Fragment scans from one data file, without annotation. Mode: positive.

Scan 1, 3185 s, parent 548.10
Mz <- c(298.1508, 548.1000)
relInt <- c(28, 100)
